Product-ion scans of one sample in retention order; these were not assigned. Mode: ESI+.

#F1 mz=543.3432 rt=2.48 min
peak 104.107 / 49; peak 184.073 / 76; peak 283.175 / 202; peak 341.301 / 49; peak 427.274 / 50; peak 471.304 / 368; peak 479.402 / 68; peak 496.419 / 618; peak 501.375 / 1000; peak 506.344 / 51; peak 522.354 / 137; peak 523.363 / 85; peak 524.370 / 114; peak 530.377 / 830

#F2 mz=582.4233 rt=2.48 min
peak 184.073 / 133; peak 283.174 / 41; peak 471.306 / 77; peak 496.421 / 136; peak 501.374 / 254; peak 506.360 / 66; peak 524.370 / 1000; peak 530.378 / 186; peak 582.424 / 109

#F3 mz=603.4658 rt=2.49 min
peak 219.173 / 1000; peak 339.218 / 51; peak 501.373 / 60; peak 524.367 / 388; peak 525.372 / 248; peak 530.373 / 41; peak 583.382 / 511; peak 603.464 / 83

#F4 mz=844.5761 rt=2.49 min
peak 219.173 / 894; peak 339.221 / 210; peak 496.423 / 62; peak 501.373 / 64; peak 506.363 / 41; peak 524.371 / 459; peak 525.375 / 380; peak 530.382 / 81; peak 582.423 / 63; peak 583.383 / 704; peak 603.461 / 194; peak 603.504 / 40; peak 844.570 / 1000

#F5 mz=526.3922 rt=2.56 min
peak 184.073 / 624; peak 506.360 / 151; peak 524.370 / 1000

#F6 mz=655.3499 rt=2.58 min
peak 525.179 / 58; peak 526.183 / 69; peak 581.242 / 155; peak 582.245 / 367; peak 637.304 / 105; peak 638.306 / 1000

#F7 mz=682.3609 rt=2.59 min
peak 337.022 / 11; peak 393.086 / 12; peak 525.179 / 33; peak 526.181 / 51; peak 581.241 / 112; peak 582.245 / 183; peak 637.304 / 161; peak 638.307 / 240; peak 655.334 / 22; peak 682.362 / 1000

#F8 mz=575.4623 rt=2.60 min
peak 133.084 / 42; peak 177.113 / 52; peak 195.122 / 972; peak 391.343 / 506; peak 408.366 / 262; peak 413.320 / 1000; peak 575.469 / 101

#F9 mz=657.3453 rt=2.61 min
peak 195.122 / 119; peak 391.342 / 120; peak 408.368 / 61; peak 413.322 / 229; peak 528.186 / 43; peak 581.241 / 57; peak 582.244 / 44; peak 583.249 / 83; peak 584.251 / 274; peak 637.303 / 149; peak 638.307 / 131; peak 639.309 / 59; peak 640.313 / 1000; peak 657.337 / 229

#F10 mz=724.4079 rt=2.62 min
peak 88.113 / 206; peak 659.286 / 446; peak 675.259 / 354; peak 724.408 / 1000

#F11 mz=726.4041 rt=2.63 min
peak 659.285 / 197; peak 675.259 / 151; peak 724.407 / 1000; peak 726.413 / 149

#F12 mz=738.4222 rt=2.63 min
peak 102.128 / 149; peak 637.305 / 85; peak 659.286 / 217; peak 675.260 / 133; peak 724.406 / 1000; peak 726.414 / 328; peak 738.422 / 760

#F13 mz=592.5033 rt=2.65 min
peak 119.085 / 43; peak 133.065 / 44; peak 263.128 / 97; peak 307.116 / 51; peak 397.199 / 99; peak 411.180 / 61; peak 531.273 / 1000; peak 557.456 / 168; peak 575.467 / 143; peak 576.332 / 249

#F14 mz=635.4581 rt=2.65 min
peak 263.236 / 71; peak 281.248 / 152; peak 299.257 / 181; peak 317.269 / 206; peak 397.205 / 79; peak 411.175 / 71; peak 531.269 / 1000; peak 557.457 / 270; peak 561.489 / 87; peak 575.467 / 204; peak 576.330 / 232; peak 579.496 / 203; peak 592.482 / 77; peak 597.505 / 112

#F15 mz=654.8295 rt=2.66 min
peak 337.024 / 43; peak 393.087 / 41; peak 525.180 / 140; peak 526.184 / 57; peak 581.243 / 567; peak 582.247 / 338; peak 637.304 / 1000; peak 638.308 / 953

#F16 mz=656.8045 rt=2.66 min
peak 337.023 / 122; peak 393.086 / 107; peak 525.179 / 326; peak 526.183 / 214; peak 527.186 / 72; peak 581.242 / 849; peak 582.246 / 749; peak 583.250 / 331; peak 584.251 / 88; peak 637.305 / 1000; peak 638.308 / 766; peak 639.312 / 818; peak 640.314 / 261; peak 654.333 / 94

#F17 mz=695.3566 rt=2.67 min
peak 59.063 / 127; peak 525.180 / 19; peak 527.185 / 19; peak 581.242 / 62; peak 582.245 / 39; peak 583.247 / 76; peak 584.251 / 20; peak 637.304 / 115; peak 638.307 / 39; peak 639.312 / 141; peak 640.313 / 48; peak 659.286 / 134; peak 660.292 / 18; peak 695.359 / 1000

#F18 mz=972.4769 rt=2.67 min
peak 581.243 / 88; peak 637.305 / 1000; peak 638.311 / 161; peak 654.332 / 321; peak 655.335 / 48; peak 695.359 / 100; peak 972.483 / 82

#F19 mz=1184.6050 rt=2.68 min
peak 531.276 / 1000; peak 548.301 / 111; peak 581.244 / 90; peak 637.306 / 556; peak 638.308 / 91; peak 654.331 / 73; peak 972.486 / 58; peak 1184.601 / 459

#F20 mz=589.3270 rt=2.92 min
peak 59.063 / 347; peak 119.086 / 77; peak 133.065 / 53; peak 263.128 / 125; peak 397.200 / 100; peak 411.181 / 53; peak 510.389 / 51; peak 531.273 / 1000; peak 538.385 / 66; peak 553.255 / 474; peak 576.332 / 297; peak 589.327 / 338

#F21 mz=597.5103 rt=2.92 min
peak 59.062 / 49; peak 263.127 / 85; peak 307.117 / 41; peak 397.202 / 130; peak 411.180 / 48; peak 510.387 / 45; peak 531.273 / 1000; peak 538.390 / 82; peak 553.254 / 491; peak 576.333 / 280; peak 589.327 / 526

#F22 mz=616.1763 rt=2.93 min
peak 151.074 / 384; peak 263.126 / 92; peak 397.202 / 94; peak 417.371 / 594; peak 531.273 / 1000; peak 553.254 / 457; peak 557.161 / 123; peak 557.382 / 161; peak 576.329 / 413; peak 589.323 / 604; peak 597.307 / 149; peak 597.448 / 490; peak 610.429 / 615; peak 616.176 / 771

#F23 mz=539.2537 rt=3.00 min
peak 149.021 / 339; peak 159.084 / 213; peak 175.018 / 161; peak 184.072 / 330; peak 239.154 / 107; peak 253.122 / 110; peak 294.315 / 595; peak 312.324 / 184; peak 436.341 / 362; peak 461.325 / 75; peak 465.397 / 1000; peak 466.332 / 712; peak 466.392 / 225; peak 478.387 / 114

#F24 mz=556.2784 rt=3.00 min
peak 131.084 / 298; peak 159.081 / 660; peak 184.076 / 263; peak 231.079 / 155; peak 294.314 / 345; peak 373.101 / 282; peak 436.347 / 214; peak 465.393 / 747; peak 465.422 / 236; peak 466.328 / 610; peak 478.396 / 144; peak 539.257 / 1000; peak 539.389 / 760; peak 556.273 / 430

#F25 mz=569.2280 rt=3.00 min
peak 159.082 / 377; peak 175.018 / 101; peak 184.077 / 137; peak 294.318 / 109; peak 357.074 / 120; peak 419.334 / 107; peak 465.393 / 265; peak 466.322 / 150; peak 466.360 / 100; peak 466.396 / 119; peak 539.256 / 678; peak 539.388 / 305; peak 556.260 / 100; peak 569.226 / 1000

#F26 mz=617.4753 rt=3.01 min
peak 465.388 / 70; peak 466.331 / 57; peak 466.390 / 61; peak 531.273 / 92; peak 539.255 / 337; peak 539.396 / 153; peak 556.262 / 79; peak 557.454 / 72; peak 569.226 / 533; peak 575.442 / 44; peak 575.465 / 155; peak 599.313 / 82; peak 599.460 / 1000; peak 617.473 / 654

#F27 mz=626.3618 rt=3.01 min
peak 88.114 / 58; peak 337.234 / 118; peak 433.374 / 101; peak 465.394 / 105; peak 539.253 / 168; peak 539.385 / 65; peak 539.411 / 64; peak 558.170 / 58; peak 569.230 / 418; peak 575.469 / 132; peak 599.463 / 665; peak 617.175 / 403; peak 617.471 / 1000; peak 626.363 / 152

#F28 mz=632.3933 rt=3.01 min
peak 102.127 / 196; peak 337.235 / 133; peak 465.387 / 136; peak 539.252 / 370; peak 539.388 / 213; peak 539.439 / 109; peak 569.231 / 428; peak 575.463 / 270; peak 599.464 / 1000; peak 609.397 / 119; peak 617.178 / 548; peak 617.471 / 970; peak 626.357 / 250; peak 632.394 / 172

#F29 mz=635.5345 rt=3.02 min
peak 337.234 / 237; peak 465.387 / 144; peak 466.327 / 147; peak 539.262 / 201; peak 539.387 / 176; peak 569.225 / 502; peak 569.418 / 165; peak 575.457 / 146; peak 599.461 / 992; peak 609.398 / 152; peak 617.180 / 661; peak 617.472 / 1000; peak 626.361 / 240; peak 632.378 / 632

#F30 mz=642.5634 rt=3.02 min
peak 433.361 / 154; peak 465.391 / 146; peak 539.236 / 139; peak 569.230 / 330; peak 575.461 / 258; peak 599.461 / 876; peak 599.515 / 126; peak 617.175 / 479; peak 617.473 / 1000; peak 626.364 / 248; peak 632.386 / 606; peak 635.459 / 880; peak 635.540 / 227; peak 642.568 / 191

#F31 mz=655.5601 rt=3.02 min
peak 59.064 / 290; peak 281.247 / 148; peak 539.259 / 220; peak 569.231 / 615; peak 575.477 / 204; peak 599.464 / 1000; peak 617.181 / 488; peak 617.470 / 807; peak 626.360 / 218; peak 632.380 / 410; peak 635.470 / 325; peak 638.308 / 144; peak 642.559 / 675; peak 655.551 / 186

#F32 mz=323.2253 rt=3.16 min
peak 56.966 / 808; peak 177.043 / 611; peak 179.066 / 819; peak 243.123 / 716; peak 249.166 / 241; peak 259.124 / 739; peak 267.192 / 250; peak 267.219 / 1000; peak 302.155 / 532

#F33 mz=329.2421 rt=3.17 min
peak 152.059 / 109; peak 302.301 / 116; peak 327.074 / 54; peak 327.290 / 1000; peak 329.242 / 924

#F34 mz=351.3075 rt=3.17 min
peak 302.304 / 44; peak 327.069 / 33; peak 327.096 / 31; peak 327.287 / 252; peak 329.241 / 339; peak 333.311 / 31; peak 341.235 / 92; peak 351.308 / 1000

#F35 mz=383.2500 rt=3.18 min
peak 253.252 / 192; peak 327.289 / 1000; peak 329.240 / 69; peak 341.235 / 187; peak 345.299 / 438; peak 351.308 / 362; peak 359.248 / 89; peak 362.325 / 54

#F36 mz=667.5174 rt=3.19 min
peak 219.174 / 1000; peak 327.219 / 43; peak 327.290 / 66; peak 341.236 / 139; peak 359.246 / 74; peak 575.466 / 57; peak 580.374 / 41; peak 597.399 / 481; peak 597.444 / 185; peak 607.496 / 149; peak 667.516 / 392

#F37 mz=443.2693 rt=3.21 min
peak 301.139 / 61; peak 323.221 / 105; peak 323.239 / 57; peak 327.220 / 161; peak 341.236 / 560; peak 345.232 / 98; peak 347.263 / 52; peak 359.244 / 267; peak 359.262 / 140; peak 369.286 / 1000; peak 383.235 / 74; peak 383.279 / 199; peak 413.265 / 999; peak 443.267 / 147

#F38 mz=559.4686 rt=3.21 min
peak 301.141 / 114; peak 327.220 / 216; peak 341.236 / 774; peak 345.225 / 183; peak 359.246 / 554; peak 369.290 / 979; peak 383.246 / 159; peak 383.280 / 145; peak 401.293 / 132; peak 413.264 / 1000; peak 443.259 / 156; peak 443.299 / 92; peak 443.332 / 228; peak 559.464 / 146

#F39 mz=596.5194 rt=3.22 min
peak 327.220 / 234; peak 341.235 / 582; peak 359.246 / 414; peak 369.285 / 1000; peak 383.279 / 484; peak 401.294 / 279; peak 413.267 / 887; peak 443.270 / 295; peak 443.334 / 215; peak 559.469 / 868; peak 561.481 / 595; peak 577.420 / 217; peak 577.481 / 610; peak 579.484 / 213

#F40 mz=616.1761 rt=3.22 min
peak 219.174 / 120; peak 220.176 / 75; peak 369.287 / 57; peak 443.340 / 51; peak 559.474 / 68; peak 561.481 / 70; peak 577.480 / 54; peak 579.488 / 42; peak 599.462 / 1000; peak 602.355 / 439; peak 602.474 / 52; peak 602.494 / 68; peak 616.175 / 389

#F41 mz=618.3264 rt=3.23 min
peak 219.174 / 122; peak 220.178 / 98; peak 557.161 / 116; peak 559.466 / 102; peak 561.483 / 117; peak 577.479 / 75; peak 579.486 / 51; peak 599.410 / 197; peak 599.463 / 1000; peak 602.355 / 532; peak 602.478 / 135; peak 616.176 / 1000; peak 616.344 / 120; peak 618.326 / 462

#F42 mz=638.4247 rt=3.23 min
peak 59.062 / 91; peak 339.250 / 105; peak 599.463 / 169; peak 602.357 / 89; peak 616.174 / 153; peak 618.325 / 119; peak 618.481 / 42; peak 619.333 / 98; peak 619.488 / 1000; peak 638.422 / 91

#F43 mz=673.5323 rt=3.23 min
peak 329.242 / 215; peak 339.250 / 102; peak 367.281 / 45; peak 599.462 / 169; peak 602.357 / 96; peak 602.481 / 41; peak 616.177 / 142; peak 618.328 / 107; peak 618.477 / 49; peak 619.329 / 101; peak 619.487 / 1000; peak 638.427 / 150; peak 673.536 / 122

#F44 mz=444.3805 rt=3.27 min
peak 59.062 / 1000; peak 328.222 / 226; peak 341.232 / 294; peak 342.239 / 958; peak 346.235 / 216; peak 359.248 / 149; peak 360.251 / 753; peak 367.262 / 354; peak 383.281 / 120; peak 384.251 / 208; peak 384.283 / 275; peak 402.259 / 185; peak 402.294 / 237; peak 444.376 / 674

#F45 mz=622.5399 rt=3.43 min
peak 141.088 / 26; peak 279.233 / 208; peak 341.257 / 60; peak 459.402 / 70; peak 559.471 / 45; peak 576.452 / 104; peak 577.488 / 182; peak 622.536 / 1000

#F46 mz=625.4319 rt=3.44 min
peak 59.063 / 75; peak 279.232 / 218; peak 411.324 / 132; peak 459.434 / 140; peak 541.462 / 208; peak 559.449 / 71; peak 559.478 / 366; peak 577.481 / 448; peak 580.509 / 72; peak 587.507 / 253; peak 622.460 / 354; peak 622.511 / 749; peak 622.545 / 1000; peak 625.433 / 685

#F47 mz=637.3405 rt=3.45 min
peak 59.064 / 79; peak 279.233 / 89; peak 353.187 / 292; peak 393.088 / 155; peak 559.479 / 117; peak 565.244 / 105; peak 577.482 / 141; peak 581.276 / 334; peak 619.431 / 79; peak 622.533 / 949; peak 625.307 / 119; peak 625.430 / 1000; peak 625.477 / 113; peak 625.552 / 179

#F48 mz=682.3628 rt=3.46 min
peak 353.186 / 74; peak 581.278 / 105; peak 622.539 / 68; peak 625.432 / 92; peak 637.338 / 1000; peak 682.366 / 937

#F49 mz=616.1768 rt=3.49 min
peak 149.023 / 181; peak 167.031 / 98; peak 184.073 / 161; peak 279.159 / 94; peak 284.298 / 86; peak 391.285 / 460; peak 413.266 / 1000; peak 436.342 / 313; peak 552.406 / 458; peak 557.158 / 89; peak 559.467 / 91; peak 577.341 / 101; peak 577.476 / 135; peak 616.171 / 831

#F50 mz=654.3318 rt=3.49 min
peak 391.282 / 121; peak 413.265 / 308; peak 436.338 / 113; peak 552.400 / 158; peak 557.163 / 85; peak 577.481 / 82; peak 581.272 / 67; peak 616.177 / 482; peak 637.327 / 1000; peak 654.341 / 269

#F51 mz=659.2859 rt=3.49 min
peak 353.185 / 95; peak 391.282 / 142; peak 413.265 / 217; peak 436.343 / 76; peak 552.403 / 153; peak 557.162 / 76; peak 581.248 / 53; peak 581.274 / 112; peak 616.175 / 433; peak 616.462 / 52; peak 637.303 / 1000; peak 637.336 / 815; peak 654.343 / 325; peak 659.294 / 112

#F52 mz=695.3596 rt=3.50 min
peak 59.063 / 66; peak 353.191 / 62; peak 391.281 / 71; peak 413.265 / 240; peak 436.340 / 76; peak 552.406 / 177; peak 581.278 / 89; peak 616.176 / 343; peak 637.300 / 1000; peak 637.337 / 700; peak 654.342 / 311; peak 659.305 / 290; peak 676.237 / 90; peak 695.363 / 239

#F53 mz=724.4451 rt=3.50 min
peak 391.284 / 128; peak 413.264 / 161; peak 436.341 / 102; peak 552.406 / 150; peak 557.163 / 84; peak 577.488 / 79; peak 581.271 / 105; peak 616.173 / 219; peak 637.306 / 1000; peak 637.339 / 500; peak 654.344 / 274; peak 659.307 / 339; peak 695.362 / 357; peak 724.442 / 315

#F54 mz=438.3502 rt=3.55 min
peak 149.023 / 979; peak 150.026 / 1000; peak 151.026 / 240; peak 151.033 / 362; peak 167.036 / 130; peak 261.110 / 130; peak 281.157 / 101; peak 393.290 / 230

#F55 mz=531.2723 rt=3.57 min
peak 119.085 / 715; peak 133.065 / 208; peak 149.022 / 63; peak 150.027 / 46; peak 167.034 / 52; peak 210.090 / 40; peak 239.145 / 59; peak 261.112 / 103; peak 393.292 / 119; peak 403.358 / 54; peak 438.357 / 72; peak 449.337 / 456; peak 478.388 / 1000; peak 531.273 / 478

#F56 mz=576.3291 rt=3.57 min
peak 119.085 / 622; peak 133.065 / 271; peak 263.129 / 79; peak 279.231 / 52; peak 307.115 / 45; peak 393.285 / 50; peak 397.200 / 140; peak 438.353 / 42; peak 449.336 / 266; peak 478.390 / 717; peak 531.275 / 1000; peak 559.470 / 77; peak 576.333 / 367

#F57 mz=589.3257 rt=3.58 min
peak 59.062 / 193; peak 133.064 / 61; peak 263.126 / 47; peak 393.291 / 48; peak 397.205 / 129; peak 411.180 / 89; peak 449.337 / 176; peak 478.389 / 438; peak 531.274 / 1000; peak 559.471 / 97; peak 576.331 / 412; peak 576.479 / 67; peak 576.503 / 106; peak 589.330 / 318

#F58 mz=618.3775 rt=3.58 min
peak 88.113 / 101; peak 397.201 / 132; peak 411.177 / 73; peak 449.339 / 135; peak 478.390 / 505; peak 531.275 / 1000; peak 559.144 / 59; peak 559.477 / 71; peak 576.329 / 424; peak 576.474 / 122; peak 576.500 / 76; peak 589.327 / 397; peak 589.481 / 67; peak 618.385 / 317

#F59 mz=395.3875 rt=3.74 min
peak 298.310 / 239; peak 341.305 / 292; peak 359.315 / 135; peak 365.324 / 76; peak 381.297 / 1000

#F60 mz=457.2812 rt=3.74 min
peak 149.023 / 647; peak 167.034 / 148; peak 279.160 / 84; peak 298.309 / 171; peak 341.306 / 349; peak 359.317 / 203; peak 365.330 / 64; peak 381.297 / 1000; peak 391.282 / 539; peak 436.343 / 423; peak 457.285 / 58

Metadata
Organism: Homo sapiens
Material: plasma
Project: Metabolomics Workbench ST000668 - GNPS - Diet manipulation on the lipidome
Tags: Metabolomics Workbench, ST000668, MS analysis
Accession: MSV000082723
